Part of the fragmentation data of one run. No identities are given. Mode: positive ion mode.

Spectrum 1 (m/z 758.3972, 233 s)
  169.0948[6%]
  199.1415[11%]
  217.1308[14%]
  245.1105[100%]
  246.1137[12%]
  270.1776[8%]
  316.1615[8%]
  367.2294[7%]
  392.1766[9%]
  489.2279[46%]
  490.2310[13%]
  514.2953[10%]
  560.2640[17%]
  758.3981[22%]

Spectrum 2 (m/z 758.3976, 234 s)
  169.0948[6%]
  199.1414[10%]
  217.1306[14%]
  245.1104[100%]
  246.1134[12%]
  270.1775[8%]
  316.1611[8%]
  367.2294[7%]
  392.1764[9%]
  489.2275[41%]
  490.2304[12%]
  514.2951[9%]
  560.2632[15%]
  758.3971[17%]

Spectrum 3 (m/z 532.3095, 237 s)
  70.0658[8%]
  129.1038[6%]
  136.0757[15%]
  141.1008[7%]
  169.0965[15%]
  171.1478[18%]
  199.1455[22%]
  217.1327[7%]
  263.1364[100%]
  264.1428[11%]
  266.1577[5%]
  270.1786[7%]
  334.1735[10%]
  380.6626[5%]

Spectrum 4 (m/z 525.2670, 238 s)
  70.0653[6%]
  136.0746[31%]
  137.0782[3%]
  166.0846[2%]
  217.1321[2%]
  233.1266[1%]
  235.1422[14%]
  236.1461[2%]
  261.1222[1%]
  263.1371[100%]
  264.1409[17%]
  265.1424[2%]
  426.2001[3%]
  427.2041[1%]

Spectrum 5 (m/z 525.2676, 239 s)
  70.0655[7%]
  72.0807[1%]
  136.0747[35%]
  137.0784[4%]
  166.0849[2%]
  217.1330[2%]
  233.1262[1%]
  235.1428[14%]
  236.1469[2%]
  261.1230[1%]
  263.1372[100%]
  264.1406[20%]
  265.1420[2%]
  426.1997[3%]

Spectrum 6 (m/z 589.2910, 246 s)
  136.0715[3%]
  200.1388[4%]
  248.0599[3%]
  311.1648[3%]
  333.1501[4%]
  339.1614[3%]
  360.1577[6%]
  361.1494[3%]
  379.1521[6%]
  446.2314[11%]
  474.2313[4%]
  492.2384[21%]
  493.2451[8%]
  589.2905[100%]

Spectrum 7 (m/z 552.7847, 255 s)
  70.0650[9%]
  133.0589[7%]
  136.0741[28%]
  183.1477[12%]
  213.0847[18%]
  217.1316[22%]
  230.1116[100%]
  231.1144[11%]
  235.1416[17%]
  245.1268[13%]
  341.2139[7%]
  346.1729[10%]
  403.1943[15%]
  500.2444[8%]

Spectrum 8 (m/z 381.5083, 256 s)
  136.0747[100%]
  252.1167[20%]
  281.1221[11%]
  290.1306[43%]
  312.1466[16%]
  325.6506[40%]
  338.6570[12%]
  352.6536[17%]
  353.1561[14%]
  361.1700[10%]
  365.1750[12%]
  371.6617[24%]
  374.1748[55%]
  374.6758[29%]

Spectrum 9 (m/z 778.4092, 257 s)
  136.0743[89%]
  169.1322[28%]
  181.0955[56%]
  197.1263[21%]
  258.1064[17%]
  275.1000[21%]
  292.1262[100%]
  293.1294[18%]
  421.1685[58%]
  520.2720[16%]
  568.3289[26%]
  568.8305[18%]
  769.4269[22%]
  778.4088[48%]

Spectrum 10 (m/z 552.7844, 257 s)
  70.0648[14%]
  133.0591[8%]
  136.0743[33%]
  183.1476[10%]
  213.0848[16%]
  217.1320[19%]
  230.1113[100%]
  231.1144[12%]
  235.1424[17%]
  245.1252[13%]
  263.1365[6%]
  328.1640[6%]
  346.1701[12%]
  403.1942[13%]

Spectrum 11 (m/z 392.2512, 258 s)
  86.0958[16%]
  103.0536[2%]
  120.0797[100%]
  121.0828[10%]
  132.1010[2%]
  136.0746[2%]
  233.1629[16%]
  234.1649[2%]
  245.1837[5%]
  261.1574[2%]

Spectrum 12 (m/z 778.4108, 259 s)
  136.0744[93%]
  169.1320[23%]
  181.0958[53%]
  197.1260[23%]
  249.1562[18%]
  258.1067[28%]
  277.1526[18%]
  292.1265[100%]
  421.1684[62%]
  534.2512[19%]
  568.3308[29%]
  568.8302[23%]
  769.4274[20%]
  778.4139[52%]

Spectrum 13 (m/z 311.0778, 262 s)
  92.0487[18%]
  108.0433[34%]
  127.0491[4%]
  141.0515[4%]
  154.0599[9%]
  155.0671[8%]
  156.0097[41%]
  156.0752[100%]
  157.0788[6%]
  173.0558[7%]
  218.0211[8%]
  230.0780[4%]
  245.1008[13%]
  311.0778[20%]

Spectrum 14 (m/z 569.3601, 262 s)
  70.0648[3%]
  86.0958[4%]
  141.1002[3%]
  155.1163[7%]
  183.1108[8%]
  200.1374[100%]
  201.1403[10%]
  211.1419[2%]
  228.1319[55%]
  229.1523[81%]
  230.1554[10%]
  282.1780[3%]
  341.2150[14%]
  342.2325[9%]

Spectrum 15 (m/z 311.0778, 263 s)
  92.0488[20%]
  108.0433[38%]
  127.0482[4%]
  141.0521[5%]
  154.0592[14%]
  155.0670[8%]
  156.0098[38%]
  156.0751[100%]
  157.0779[7%]
  173.0570[8%]
  218.0206[8%]
  230.0768[5%]
  245.1007[11%]
  311.0773[17%]

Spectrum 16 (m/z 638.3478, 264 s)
  70.0649[3%]
  136.0741[22%]
  137.0771[2%]
  185.1631[19%]
  186.1675[2%]
  213.1579[20%]
  214.1615[3%]
  233.1259[5%]
  261.1203[6%]
  263.1364[100%]
  264.1395[18%]
  376.2195[2%]
  426.1981[22%]
  427.2009[6%]

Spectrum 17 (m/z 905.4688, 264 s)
  217.1318[10%]
  219.1456[9%]
  245.1111[100%]
  246.1141[13%]
  247.1414[25%]
  346.2087[22%]
  392.1788[9%]
  417.2457[16%]
  489.2285[65%]
  490.2323[18%]
  514.2980[7%]
  560.2646[20%]
  661.3616[15%]
  905.4658[29%]

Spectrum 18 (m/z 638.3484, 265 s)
  70.0650[3%]
  86.0963[3%]
  136.0746[24%]
  137.0767[3%]
  185.1624[21%]
  213.1570[19%]
  214.1600[3%]
  233.1277[5%]
  261.1200[5%]
  263.1363[100%]
  264.1393[16%]
  376.2194[4%]
  426.1990[20%]
  427.2010[5%]

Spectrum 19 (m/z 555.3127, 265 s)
  86.0957[25%]
  120.0794[61%]
  121.0834[6%]
  136.0737[4%]
  182.0783[14%]
  199.1783[9%]
  227.1743[6%]
  233.1622[100%]
  234.1643[12%]
  261.1567[52%]
  262.1609[8%]
  295.1619[25%]
  296.1715[7%]
  374.2395[5%]

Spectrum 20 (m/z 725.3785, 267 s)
  136.0744[7%]
  173.1269[16%]
  201.1215[56%]
  202.1243[6%]
  235.1413[4%]
  255.1678[4%]
  263.1362[100%]
  264.1395[16%]
  300.1890[60%]
  301.1919[10%]
  426.1979[23%]
  427.2015[7%]
  435.2539[5%]
  463.2491[11%]

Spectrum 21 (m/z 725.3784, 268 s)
  136.0739[11%]
  173.1264[20%]
  201.1214[67%]
  202.1247[7%]
  233.1268[4%]
  235.1412[4%]
  261.1202[4%]
  263.1362[100%]
  264.1393[18%]
  300.1888[51%]
  301.1924[10%]
  426.1979[22%]
  427.2012[6%]
  463.2496[8%]

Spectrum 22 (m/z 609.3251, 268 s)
  70.0645[6%]
  133.0600[6%]
  136.0744[13%]
  183.1479[7%]
  185.1627[14%]
  213.0853[14%]
  213.1573[12%]
  217.1311[9%]
  230.1110[100%]
  231.1131[11%]
  245.1253[9%]
  346.1724[11%]
  403.1935[8%]
  585.3331[10%]

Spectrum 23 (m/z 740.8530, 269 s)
  185.0905[13%]
  217.1314[24%]
  226.1529[21%]
  233.0933[21%]
  245.1264[16%]
  261.0891[11%]
  263.1363[100%]
  264.1388[18%]
  326.1692[9%]
  389.2162[7%]
  610.8165[8%]
  611.3148[8%]
  633.3376[7%]
  714.3765[12%]

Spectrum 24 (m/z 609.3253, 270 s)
  70.0650[9%]
  133.0603[8%]
  136.0742[18%]
  183.1483[8%]
  185.1631[18%]
  213.0850[15%]
  213.1575[13%]
  217.1309[13%]
  230.1108[100%]
  231.1137[14%]
  245.1264[11%]
  346.1742[10%]
  403.1945[9%]
  585.3331[10%]

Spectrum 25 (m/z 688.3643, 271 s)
  116.0692[20%]
  169.1316[100%]
  170.1347[10%]
  197.1268[25%]
  338.1307[62%]
  339.1339[11%]
  409.2039[53%]
  410.2087[12%]
  437.1987[60%]
  438.1998[16%]
  550.2819[12%]
  568.3300[13%]
  568.8288[10%]
  573.3111[10%]

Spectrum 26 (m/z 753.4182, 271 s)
  169.1319[100%]
  197.1266[59%]
  212.1008[38%]
  229.1522[94%]
  230.1106[71%]
  240.0958[35%]
  258.1059[64%]
  338.1306[32%]
  437.1992[34%]
  624.8685[58%]
  625.3708[54%]
  744.4125[34%]
  744.9155[35%]
  753.4206[39%]

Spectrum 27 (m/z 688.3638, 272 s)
  70.0651[13%]
  116.0693[21%]
  155.0794[13%]
  169.1314[100%]
  197.1265[24%]
  229.1523[17%]
  338.1316[72%]
  409.2039[52%]
  410.2070[13%]
  437.1984[61%]
  438.2034[15%]
  550.2794[13%]
  568.3284[18%]
  573.3089[13%]

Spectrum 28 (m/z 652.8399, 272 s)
  136.0737[6%]
  173.1270[17%]
  183.1472[6%]
  201.1212[34%]
  213.0846[11%]
  217.1318[7%]
  230.1111[100%]
  231.1134[10%]
  245.1263[5%]
  300.1877[23%]
  346.1715[10%]
  403.1937[8%]
  585.3317[10%]
  613.3270[12%]

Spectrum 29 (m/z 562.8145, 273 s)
  120.0792[13%]
  136.0726[17%]
  171.1474[34%]
  181.0946[13%]
  195.1105[9%]
  199.1418[43%]
  217.1306[13%]
  245.1114[100%]
  246.1155[12%]
  342.1767[30%]
  427.2661[11%]
  455.2603[25%]
  456.2634[9%]
  472.2852[10%]

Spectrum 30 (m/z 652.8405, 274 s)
  136.0743[27%]
  159.0909[12%]
  173.1275[10%]
  201.1202[23%]
  213.0811[12%]
  230.1108[100%]
  231.1138[24%]
  245.1113[17%]
  256.1276[10%]
  300.1889[17%]
  341.2206[6%]
  346.1703[10%]
  582.5934[8%]
  613.3332[8%]

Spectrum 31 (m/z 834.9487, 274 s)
  136.0740[74%]
  169.1316[24%]
  181.0953[44%]
  197.1262[21%]
  229.1521[67%]
  275.0994[18%]
  292.1259[100%]
  293.1290[17%]
  421.1671[68%]
  422.1710[17%]
  624.8689[37%]
  625.3708[29%]
  730.3680[16%]
  834.9481[81%]

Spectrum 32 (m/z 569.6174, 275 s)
  91.0531[4%]
  119.0473[5%]
  136.0740[100%]
  137.0763[15%]
  147.0439[8%]
  169.1328[6%]
  181.0954[25%]
  197.1288[4%]
  229.1533[9%]
  230.1115[4%]
  292.1253[8%]
  358.1937[4%]
  507.2556[6%]
  507.7651[4%]

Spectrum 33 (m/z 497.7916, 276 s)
  70.0645[14%]
  86.0952[13%]
  115.0846[9%]
  173.1257[50%]
  198.1207[14%]
  226.1147[65%]
  229.1509[95%]
  230.1548[14%]
  243.1044[12%]
  340.1564[100%]
  341.1586[17%]
  425.2439[19%]
  453.2384[35%]
  454.2422[10%]

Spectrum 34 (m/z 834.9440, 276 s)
  136.0734[71%]
  169.1311[28%]
  181.0940[42%]
  197.1247[20%]
  229.1508[65%]
  258.1034[14%]
  275.0989[19%]
  292.1247[100%]
  293.1268[18%]
  421.1656[62%]
  422.1664[15%]
  624.8657[33%]
  625.3683[25%]
  834.9454[55%]

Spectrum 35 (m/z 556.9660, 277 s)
  70.0636[15%]
  136.0733[100%]
  137.0768[15%]
  155.0791[12%]
  169.1317[35%]
  181.0945[43%]
  182.0983[14%]
  197.1245[11%]
  229.1508[94%]
  230.1544[14%]
  258.1031[10%]
  275.0993[15%]
  292.1235[27%]
  421.1624[14%]

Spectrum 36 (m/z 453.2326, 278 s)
  70.0643[12%]
  72.0795[9%]
  120.0781[100%]
  121.0816[9%]
  143.1147[14%]
  166.0828[44%]
  171.1097[11%]
  199.1035[34%]
  217.1293[69%]
  218.1320[10%]
  227.0975[58%]
  245.1234[40%]
  268.1605[14%]
  326.1642[17%]

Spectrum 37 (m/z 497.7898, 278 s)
  86.0950[20%]
  116.0673[16%]
  120.0786[14%]
  171.1451[23%]
  173.1251[59%]
  198.1188[15%]
  199.1394[21%]
  226.1141[81%]
  229.1494[100%]
  340.1545[98%]
  341.1556[20%]
  342.1727[21%]
  425.2422[21%]
  453.2372[34%]

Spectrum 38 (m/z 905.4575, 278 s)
  217.1288[14%]
  227.0978[32%]
  245.1233[15%]
  265.1490[8%]
  268.1595[12%]
  326.1640[38%]
  471.2138[14%]
  491.2396[100%]
  492.2426[29%]
  570.2803[15%]
  735.3550[69%]
  736.3583[31%]
  740.3820[14%]
  905.4568[43%]

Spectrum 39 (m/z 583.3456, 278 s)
  70.0643[26%]
  86.0945[36%]
  183.1451[100%]
  211.1399[47%]
  313.6850[41%]
  342.2310[59%]
  376.2095[45%]
  398.7374[49%]
  399.2393[38%]
  404.7198[36%]
  412.7348[28%]
  447.2607[32%]
  461.2593[75%]
  461.7600[49%]

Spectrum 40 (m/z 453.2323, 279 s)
  72.0791[12%]
  120.0789[100%]
  121.0805[12%]
  143.1141[17%]
  166.0821[39%]
  169.0945[10%]
  171.1079[11%]
  199.1035[29%]
  217.1288[67%]
  227.0978[59%]
  245.1235[42%]
  246.1284[9%]
  268.1586[10%]
  326.1671[14%]

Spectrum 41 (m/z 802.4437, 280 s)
  119.0791[21%]
  169.1295[17%]
  197.1243[34%]
  226.1500[26%]
  227.0977[17%]
  230.1089[100%]
  296.1902[49%]
  331.1544[51%]
  395.2568[23%]
  397.2365[18%]
  455.2558[16%]
  471.3185[47%]
  549.3115[21%]
  583.3117[30%]

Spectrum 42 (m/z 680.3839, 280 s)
  70.0630[4%]
  86.0958[14%]
  226.0791[6%]
  228.1287[7%]
  229.1501[100%]
  230.1566[13%]
  294.1378[4%]
  311.1672[32%]
  312.1693[10%]
  339.1579[38%]
  340.1632[5%]
  341.2144[6%]
  452.2404[6%]
  622.0152[10%]

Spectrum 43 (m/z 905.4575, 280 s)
  217.1301[16%]
  227.0986[44%]
  245.1239[21%]
  265.1500[15%]
  268.1600[19%]
  326.1633[42%]
  491.2408[100%]
  492.2451[34%]
  570.2796[18%]
  735.3542[69%]
  736.3622[31%]
  902.4733[23%]
  902.9769[27%]
  905.4579[44%]

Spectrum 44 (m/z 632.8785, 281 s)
  86.0948[21%]
  155.0785[12%]
  183.1452[50%]
  185.1609[100%]
  211.1395[31%]
  213.1553[38%]
  342.2317[48%]
  404.7188[29%]
  405.2189[16%]
  461.2585[19%]
  461.7610[11%]
  462.2666[15%]
  510.7920[31%]
  511.2934[18%]

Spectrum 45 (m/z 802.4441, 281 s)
  119.0790[19%]
  169.1299[21%]
  197.1246[31%]
  226.1506[33%]
  230.1084[100%]
  296.1917[51%]
  331.1544[50%]
  342.1735[16%]
  395.2562[23%]
  397.2362[21%]
  455.2554[16%]
  471.3186[51%]
  549.3106[22%]
  583.3097[31%]

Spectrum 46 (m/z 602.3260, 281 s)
  86.0951[40%]
  101.0686[23%]
  120.0775[100%]
  226.1493[19%]
  233.1586[26%]
  245.1805[30%]
  293.1555[32%]
  307.1548[24%]
  371.1804[55%]
  371.6829[28%]
  403.1653[36%]
  406.6986[29%]
  407.1993[16%]
  585.3032[17%]

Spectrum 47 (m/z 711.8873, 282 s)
  116.0678[33%]
  197.1248[32%]
  226.1145[43%]
  227.0985[46%]
  230.1083[85%]
  296.1898[49%]
  331.1541[44%]
  342.1724[40%]
  455.2563[51%]
  583.3105[87%]
  584.3137[37%]
  626.3387[32%]
  698.3714[100%]
  699.3776[51%]

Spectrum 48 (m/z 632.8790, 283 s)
  70.0642[16%]
  86.0950[24%]
  155.0779[14%]
  183.1454[57%]
  185.1615[100%]
  186.1639[13%]
  211.1397[33%]
  213.1546[38%]
  342.2312[45%]
  404.7183[33%]
  405.2200[16%]
  461.2603[15%]
  510.7910[23%]
  511.2938[15%]

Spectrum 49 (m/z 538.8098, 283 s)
  86.0953[18%]
  129.0991[38%]
  136.0727[100%]
  193.0932[86%]
  194.0958[11%]
  221.0865[18%]
  240.0925[10%]
  242.1806[10%]
  243.1297[11%]
  258.1022[26%]
  260.1920[30%]
  353.1720[10%]
  371.1845[41%]
  484.2684[11%]

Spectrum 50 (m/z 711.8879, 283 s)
  116.0682[45%]
  197.1223[34%]
  226.1140[38%]
  227.0982[48%]
  230.1079[68%]
  296.1902[49%]
  331.1552[42%]
  342.1748[46%]
  455.2539[48%]
  583.3127[71%]
  626.3379[33%]
  698.3741[100%]
  699.3727[44%]
  707.3914[29%]

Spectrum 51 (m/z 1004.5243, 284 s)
  227.0980[22%]
  245.1235[12%]
  326.1645[30%]
  471.2142[15%]
  491.2401[100%]
  492.2432[27%]
  514.2914[16%]
  570.2803[18%]
  735.3557[88%]
  736.3587[40%]
  806.3915[27%]
  807.3943[13%]
  839.4485[17%]
  1004.5244[75%]

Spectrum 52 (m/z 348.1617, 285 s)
  72.0793[18%]
  103.0526[10%]
  120.0787[64%]
  221.0882[12%]
  222.0959[15%]
  230.0952[11%]
  235.0879[9%]
  262.1178[16%]
  284.1261[9%]
  285.1207[19%]
  317.1334[23%]
  319.0900[10%]
  326.1377[100%]
  341.1465[12%]

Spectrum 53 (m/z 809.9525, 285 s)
  169.1298[85%]
  197.1245[60%]
  230.1088[73%]
  240.0932[37%]
  258.1032[81%]
  338.1276[31%]
  342.2319[62%]
  437.1955[38%]
  681.4046[82%]
  681.9056[72%]
  800.9467[59%]
  801.4465[53%]
  801.9502[32%]
  809.9523[100%]

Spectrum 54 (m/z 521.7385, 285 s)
  120.0774[17%]
  311.1514[15%]
  334.1527[36%]
  334.6556[12%]
  375.6713[100%]
  376.1726[51%]
  376.6775[9%]
  389.6679[28%]
  390.1659[16%]
  398.6749[14%]
  399.1718[10%]
  448.2075[20%]
  448.7092[10%]
  521.7386[31%]

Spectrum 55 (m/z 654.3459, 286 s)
  70.0641[12%]
  120.0779[12%]
  166.0824[21%]
  199.1031[38%]
  227.0977[100%]
  228.1003[12%]
  265.1484[24%]
  326.1636[32%]
  335.6975[18%]
  491.2388[28%]
  502.3024[18%]
  545.3441[16%]
  573.3369[75%]
  574.3406[26%]

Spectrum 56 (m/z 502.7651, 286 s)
  70.0638[14%]
  120.0780[100%]
  141.0993[15%]
  166.0820[41%]
  169.0931[18%]
  171.1449[38%]
  199.1038[26%]
  199.1406[35%]
  217.1294[47%]
  227.0972[62%]
  233.1595[25%]
  245.1238[45%]
  326.1647[18%]
  471.2129[21%]

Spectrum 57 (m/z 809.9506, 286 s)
  169.1304[100%]
  197.1238[60%]
  230.1077[69%]
  240.0927[38%]
  258.1019[74%]
  310.2060[32%]
  338.1262[33%]
  342.2303[50%]
  437.1949[36%]
  681.4016[79%]
  681.9041[63%]
  800.9472[47%]
  801.4525[40%]
  809.9498[93%]

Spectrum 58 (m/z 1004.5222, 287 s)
  227.0975[21%]
  245.1230[15%]
  316.1566[12%]
  326.1643[33%]
  471.2141[18%]
  491.2382[100%]
  492.2425[26%]
  514.2917[16%]
  570.2791[18%]
  735.3544[87%]
  736.3568[35%]
  806.3898[22%]
  839.4489[14%]
  1004.5220[65%]

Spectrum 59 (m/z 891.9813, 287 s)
  136.0724[53%]
  169.1296[17%]
  181.0930[31%]
  197.1238[16%]
  275.0963[14%]
  292.1223[82%]
  293.1255[13%]
  342.2307[35%]
  421.1621[61%]
  422.1647[14%]
  681.4019[34%]
  681.9033[26%]
  730.3601[18%]
  891.9810[100%]

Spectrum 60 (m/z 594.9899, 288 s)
  70.0644[15%]
  86.0948[11%]
  132.0987[15%]
  136.0722[100%]
  169.1297[30%]
  181.0933[52%]
  183.1447[23%]
  197.1239[18%]
  211.1395[10%]
  258.1026[11%]
  275.0962[16%]
  292.1227[67%]
  293.1266[10%]
  421.1628[34%]

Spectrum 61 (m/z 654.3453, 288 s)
  70.0639[13%]
  120.0773[15%]
  166.0833[25%]
  199.1019[39%]
  227.0972[100%]
  245.1230[12%]
  265.1475[21%]
  326.1618[30%]
  335.6983[19%]
  491.2417[24%]
  502.3026[19%]
  545.3425[17%]
  573.3361[63%]
  574.3414[27%]

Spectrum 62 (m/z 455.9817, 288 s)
  70.0638[7%]
  86.0944[11%]
  119.0482[9%]
  136.0722[100%]
  137.0751[10%]
  155.0791[7%]
  169.1295[10%]
  181.0925[39%]
  227.0966[11%]
  275.0967[8%]
  292.1225[29%]
  352.6559[8%]
  421.1623[12%]
  424.1835[12%]

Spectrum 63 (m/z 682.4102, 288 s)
  86.0945[38%]
  183.1448[44%]
  185.1608[100%]
  211.1391[37%]
  213.1547[56%]
  231.1648[84%]
  404.7174[35%]
  441.2971[29%]
  461.2573[35%]
  462.2652[34%]
  510.7912[78%]
  511.2922[48%]
  567.3303[44%]
  567.8329[31%]

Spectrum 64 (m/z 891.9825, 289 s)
  136.0726[63%]
  169.1298[20%]
  181.0934[38%]
  197.1249[19%]
  211.1395[16%]
  275.0967[17%]
  292.1227[98%]
  342.2314[43%]
  421.1626[73%]
  422.1664[16%]
  681.4034[37%]
  681.9053[27%]
  730.3604[19%]
  891.9819[100%]

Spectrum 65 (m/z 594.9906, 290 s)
  70.0649[15%]
  86.0945[11%]
  132.0988[15%]
  136.0724[100%]
  137.0765[9%]
  169.1296[25%]
  181.0933[47%]
  183.1453[22%]
  197.1235[17%]
  258.1030[11%]
  275.0957[15%]
  292.1236[57%]
  293.1245[12%]
  421.1618[25%]

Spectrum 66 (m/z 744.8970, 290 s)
  169.1299[84%]
  197.1236[19%]
  229.1500[100%]
  230.1526[11%]
  338.1265[56%]
  339.1306[10%]
  409.1987[41%]
  410.2018[12%]
  437.1939[58%]
  438.1967[13%]
  550.2733[13%]
  624.8638[10%]
  625.3642[9%]
  686.3838[11%]

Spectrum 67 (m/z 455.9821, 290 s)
  70.0645[9%]
  136.0732[100%]
  147.0411[9%]
  169.1280[7%]
  181.0942[16%]
  182.0955[6%]
  227.0965[11%]
  258.1009[6%]
  264.1319[6%]
  292.1247[33%]
  293.1297[6%]
  421.1635[6%]
  424.1843[6%]
  429.2089[7%]

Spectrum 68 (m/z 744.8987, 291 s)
  70.0642[10%]
  169.1302[100%]
  197.1239[20%]
  229.1494[97%]
  230.1513[9%]
  338.1296[49%]
  339.1294[9%]
  409.2000[51%]
  410.2017[10%]
  437.1935[57%]
  438.1947[14%]
  550.2737[13%]
  625.3658[10%]
  686.3872[12%]

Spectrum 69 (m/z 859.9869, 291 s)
  169.1301[51%]
  197.1242[31%]
  230.1092[47%]
  231.1651[23%]
  240.0928[25%]
  258.1029[64%]
  437.1937[34%]
  441.2988[32%]
  615.8580[29%]
  730.9378[54%]
  731.4381[31%]
  850.4825[39%]
  850.9820[34%]
  859.9869[100%]

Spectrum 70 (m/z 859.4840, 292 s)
  169.1296[69%]
  197.1240[51%]
  230.1078[65%]
  231.1655[31%]
  240.0923[40%]
  258.1025[74%]
  338.1282[32%]
  437.1956[32%]
  441.2975[38%]
  730.9359[43%]
  731.4363[43%]
  850.4780[41%]
  850.9803[44%]
  859.4841[100%]

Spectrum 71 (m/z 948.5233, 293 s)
  101.0685[19%]
  136.0722[21%]
  249.1537[34%]
  258.1030[48%]
  277.1484[27%]
  292.1235[22%]
  342.2309[44%]
  405.2048[63%]
  421.1627[21%]
  534.2445[62%]
  681.4036[27%]
  681.9009[16%]
  843.4432[17%]
  948.5224[100%]

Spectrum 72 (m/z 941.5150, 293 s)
  136.0726[24%]
  181.0932[15%]
  292.1230[48%]
  421.1626[43%]
  441.2979[19%]
  617.2791[10%]
  730.3605[15%]
  730.9359[19%]
  731.4380[14%]
  825.9349[13%]
  826.4360[11%]
  882.4756[11%]
  882.9770[11%]
  941.5155[100%]

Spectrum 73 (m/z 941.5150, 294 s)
  136.0723[33%]
  181.0931[21%]
  292.1226[58%]
  421.1623[48%]
  441.2976[21%]
  617.2781[11%]
  730.3604[18%]
  730.9356[20%]
  731.4365[16%]
  825.9334[14%]
  826.4355[13%]
  882.4748[12%]
  882.9767[11%]
  941.5148[100%]

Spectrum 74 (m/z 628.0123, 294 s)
  70.0642[13%]
  86.0947[22%]
  118.0837[10%]
  136.0726[100%]
  169.1299[27%]
  181.0934[55%]
  183.1456[14%]
  197.1236[20%]
  231.1652[48%]
  258.1026[14%]
  275.0963[15%]
  292.1229[73%]
  293.1250[13%]
  421.1631[37%]

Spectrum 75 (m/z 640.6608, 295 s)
  136.0723[100%]
  137.0764[10%]
  147.0414[7%]
  169.1294[11%]
  181.0935[32%]
  182.0954[5%]
  197.1232[5%]
  258.1028[5%]
  264.1291[5%]
  275.0963[7%]
  292.1215[22%]
  293.1248[4%]
  421.1626[5%]
  640.6635[5%]

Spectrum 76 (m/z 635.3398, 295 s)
  86.0944[8%]
  136.0722[100%]
  137.0757[8%]
  147.0413[6%]
  169.1296[14%]
  181.0928[33%]
  183.1450[6%]
  197.1239[9%]
  231.1660[15%]
  258.1033[7%]
  275.0988[8%]
  292.1225[29%]
  293.1241[5%]
  421.1629[11%]

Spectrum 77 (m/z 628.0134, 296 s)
  70.0643[12%]
  86.0949[29%]
  118.0836[12%]
  136.0728[100%]
  169.1298[23%]
  181.0941[54%]
  183.1467[16%]
  197.1246[20%]
  231.1656[41%]
  258.1035[11%]
  264.1280[10%]
  275.0974[16%]
  292.1229[69%]
  421.1621[32%]

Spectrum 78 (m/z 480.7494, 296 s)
  70.0640[9%]
  91.0525[10%]
  136.0720[100%]
  137.0747[9%]
  169.1304[9%]
  181.0943[29%]
  202.0834[6%]
  227.0952[9%]
  292.1245[19%]
  338.1284[7%]
  352.6565[6%]
  421.1618[11%]
  457.7192[10%]
  458.2213[6%]

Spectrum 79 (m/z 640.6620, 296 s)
  86.0956[5%]
  119.0462[6%]
  136.0725[100%]
  137.0750[12%]
  147.0419[5%]
  169.1282[7%]
  181.0923[30%]
  182.0949[4%]
  197.1221[6%]
  231.1639[4%]
  275.0962[6%]
  292.1231[25%]
  554.2337[8%]
  595.3068[4%]

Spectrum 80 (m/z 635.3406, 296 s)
  86.0950[5%]
  136.0725[100%]
  137.0737[9%]
  169.1295[15%]
  181.0932[35%]
  183.1432[7%]
  230.1102[5%]
  231.1657[9%]
  258.1046[6%]
  264.1272[7%]
  275.0964[10%]
  292.1228[26%]
  421.1536[7%]
  554.2336[6%]

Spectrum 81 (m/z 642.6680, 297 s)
  119.0452[7%]
  136.0721[100%]
  137.0768[11%]
  147.0394[6%]
  169.1300[14%]
  181.0930[36%]
  195.0735[6%]
  217.1309[6%]
  230.1110[7%]
  292.1217[21%]
  293.1243[8%]
  554.2336[70%]
  555.2410[20%]
  635.8079[8%]

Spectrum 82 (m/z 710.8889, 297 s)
  166.0828[16%]
  199.1038[34%]
  227.0982[100%]
  228.1010[11%]
  265.1489[27%]
  298.1702[12%]
  326.1641[40%]
  392.2390[21%]
  491.2404[48%]
  492.2430[14%]
  578.8185[13%]
  615.3839[21%]
  686.4211[55%]
  687.4226[25%]

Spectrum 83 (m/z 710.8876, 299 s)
  166.0837[18%]
  199.1040[38%]
  217.1297[12%]
  227.0977[100%]
  228.1010[15%]
  265.1494[23%]
  326.1642[39%]
  392.2407[17%]
  400.2255[11%]
  491.2396[35%]
  492.2429[11%]
  615.3857[22%]
  686.4206[52%]
  687.4244[23%]

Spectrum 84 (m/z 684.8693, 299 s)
  150.0552[32%]
  171.1451[67%]
  199.1037[28%]
  199.1401[100%]
  227.0980[62%]
  245.1251[18%]
  263.1370[29%]
  342.1742[28%]
  455.2570[31%]
  489.2284[24%]
  555.3243[15%]
  583.3120[66%]
  584.3178[24%]
  682.3806[19%]

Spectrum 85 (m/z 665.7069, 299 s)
  86.0951[44%]
  101.0685[31%]
  136.0727[100%]
  169.1306[37%]
  183.1460[27%]
  231.1656[80%]
  249.1550[90%]
  258.1028[65%]
  277.1482[43%]
  292.1242[32%]
  405.2030[58%]
  421.1635[26%]
  534.2443[46%]
  622.0168[43%]

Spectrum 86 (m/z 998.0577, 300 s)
  101.0684[15%]
  249.1550[25%]
  258.1030[39%]
  277.1490[20%]
  405.2045[57%]
  421.1640[15%]
  441.2988[28%]
  534.2449[53%]
  535.2487[17%]
  730.3624[15%]
  730.9376[19%]
  843.4423[18%]
  882.4754[14%]
  998.0583[100%]

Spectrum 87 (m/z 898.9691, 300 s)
  227.0979[55%]
  230.1089[34%]
  296.1909[32%]
  331.1552[32%]
  340.1801[34%]
  395.2576[25%]
  455.2561[20%]
  489.2284[76%]
  583.3128[71%]
  584.3144[21%]
  626.3374[36%]
  707.3945[39%]
  725.4045[100%]
  726.4080[41%]

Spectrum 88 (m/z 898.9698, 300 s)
  227.0983[66%]
  230.1083[45%]
  296.1911[44%]
  331.1552[40%]
  340.1804[39%]
  395.2586[29%]
  455.2560[22%]
  489.2282[80%]
  583.3125[85%]
  584.3154[30%]
  626.3387[40%]
  707.3940[37%]
  725.4042[100%]
  726.4078[38%]

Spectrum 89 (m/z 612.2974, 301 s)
  119.0787[67%]
  140.0651[25%]
  150.0567[15%]
  169.1294[50%]
  195.0724[31%]
  197.1238[61%]
  202.1175[23%]
  213.0824[19%]
  230.1091[100%]
  296.1889[29%]
  331.1543[25%]
  522.7648[20%]
  607.3045[33%]
  607.8030[20%]

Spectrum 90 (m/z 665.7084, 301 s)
  70.0646[17%]
  86.0950[33%]
  101.0689[26%]
  136.0721[46%]
  169.1317[21%]
  181.0928[14%]
  183.1436[16%]
  231.1664[36%]
  249.1533[25%]
  258.1026[25%]
  292.1218[23%]
  405.2046[33%]
  534.2463[26%]
  622.0149[100%]

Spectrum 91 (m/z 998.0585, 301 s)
  136.0732[23%]
  211.1398[24%]
  249.1559[38%]
  258.1023[51%]
  277.1490[28%]
  292.1212[24%]
  405.2043[77%]
  421.1613[23%]
  441.2977[39%]
  534.2446[70%]
  535.2466[22%]
  730.3588[21%]
  843.4513[21%]
  998.0567[100%]

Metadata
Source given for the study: food metagenome
MS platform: maXis
Study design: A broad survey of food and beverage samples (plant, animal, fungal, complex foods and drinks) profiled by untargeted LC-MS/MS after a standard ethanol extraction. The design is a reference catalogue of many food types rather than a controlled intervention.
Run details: extract: ethanol-water (19:1); material: Cheese_sheep_hard; method: C18 reverse phase UHPLC, ESI positive, Bruker maXis impact HD; setting: solid material, frozen
Title: GFOP - Food - Beverage - Data set 1
Keywords: GFOP, Food, Beverage, FoodOmics, untargeted metabolomics
